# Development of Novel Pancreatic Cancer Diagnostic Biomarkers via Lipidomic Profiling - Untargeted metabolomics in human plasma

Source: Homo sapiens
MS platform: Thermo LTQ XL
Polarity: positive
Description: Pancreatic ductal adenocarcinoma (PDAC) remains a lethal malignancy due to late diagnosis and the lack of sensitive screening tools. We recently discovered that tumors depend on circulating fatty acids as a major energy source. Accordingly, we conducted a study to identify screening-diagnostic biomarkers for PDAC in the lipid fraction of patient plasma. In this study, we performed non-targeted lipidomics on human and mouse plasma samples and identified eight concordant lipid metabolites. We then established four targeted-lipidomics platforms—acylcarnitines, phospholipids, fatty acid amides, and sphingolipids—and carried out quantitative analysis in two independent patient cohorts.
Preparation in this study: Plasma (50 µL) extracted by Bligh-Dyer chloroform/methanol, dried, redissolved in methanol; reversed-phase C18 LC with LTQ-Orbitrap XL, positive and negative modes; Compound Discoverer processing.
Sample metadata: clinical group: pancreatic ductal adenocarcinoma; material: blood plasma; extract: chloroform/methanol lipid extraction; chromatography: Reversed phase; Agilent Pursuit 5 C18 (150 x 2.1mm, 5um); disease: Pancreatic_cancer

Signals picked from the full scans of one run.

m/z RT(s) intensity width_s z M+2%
369.349 685 6.9e5 19 - -
259.280 694 2.4e5 12 - -
258.278 696 1.5e6 102 - -
209.051 703 9.2e5 489 - -
367.334 706 3.0e5 10 - -
226.950 706 2.9e5 28 - -
157.061 709 2.4e5 4 - -
158.963 711 2.5e5 18 - -
522.558 718 5.4e5 11 - -
544.539 718 2.5e5 4 - -
369.349 729 4.2e5 52 - -
367.334 756 1.1e6 17 1 -
90.976 775 2.2e5 7 - -
260.192 781 2.0e5 14 - -
282.174 783 2.2e5 20 - -
369.350 786 3.1e5 30 - -
690.616 786 1.9e5 3 - -
260.192 787 2.1e5 7 - -
690.615 793 2.3e5 8 - -
695.570 798 2.3e5 16 - -
282.174 803 2.2e5 20 - -
260.192 825 2.3e5 38 - -
369.350 827 3.2e5 5 - -
282.174 841 2.3e5 5 - -
260.192 846 2.2e5 10 - -
369.350 848 3.0e5 6 - -
533.524 856 9.7e5 15 1 -
550.590 856 4.0e5 12 - -
572.571 856 2.5e5 4 - -
410.470 866 2.6e5 17 - -
260.192 868 2.2e5 12 - -
90.976 878 3.2e5 124 - -
157.061 878 3.3e5 188 - -
309.202 881 2.1e5 4 - -
171.098 881 3.1e5 400 - -
282.174 887 2.6e5 31 - -
260.192 887 2.2e5 25 - -
260.192 915 1.8e5 3 - -
369.349 917 7.5e5 34 1 -
671.571 939 4.0e5 76 - -
666.615 940 2.8e5 65 - -
195.035 944 2.1e5 6 - -
309.202 948 2.0e5 17 - -
282.174 950 2.6e5 97 - -
353.264 954 2.1e5 15 - -
226.950 957 6.9e5 59 - -
115.014 962 4.2e5 406 - -
100.998 964 3.3e5 314 - -
143.045 966 8.3e5 354 - -
157.061 966 3.5e5 117 - -
413.264 966 2.0e5 10 - -
185.092 971 1.3e6 347 - -
309.202 981 2.1e5 43 - -
881.754 1011 2.5e5 27 - -
260.192 1011 1.7e5 5 - -
260.192 1018 1.9e5 4 - -
522.594 1034 4.2e5 24 - -
195.035 1037 5.9e5 19 - -
438.501 1040 5.5e5 16 - -
135.101 1049 4.3e5 30 - -
294.937 1053 8.6e5 16 - -
158.963 1053 3.3e6 15 - -
90.976 1053 3.0e6 15 - -
226.950 1054 4.0e6 15 - -
362.924 1054 7.1e5 15 - -
83.046 1055 4.4e6 16 - -
157.082 1058 1.0e6 134 - -
220.933 1062 4.8e5 4 - -
205.073 1067 1.8e7 7 1 -
191.022 1067 3.1e6 6 - -
161.065 1067 1.8e6 6 - -
177.042 1067 1.8e6 6 - -
274.974 1067 1.6e6 6 - -
145.016 1068 1.5e7 7 - -
189.096 1068 1.1e7 6 1 14
191.029 1068 2.6e6 6 - -
129.039 1068 2.3e6 6 - -
152.946 1080 5.1e5 51 - -
121.121 1126 3.4e7 18 - -
103.111 1126 1.7e7 127 - -
171.098 1131 3.0e5 6 - -
152.946 1138 3.5e5 11 - -
121.121 1141 3.2e7 22 - -
152.127 1147 3.4e5 3 - -
152.946 1148 3.0e5 11 - -
152.946 1160 3.1e5 14 - -
152.946 1185 3.2e5 9 - -
121.121 1187 3.4e7 46 - -
152.946 1193 3.1e5 4 - -
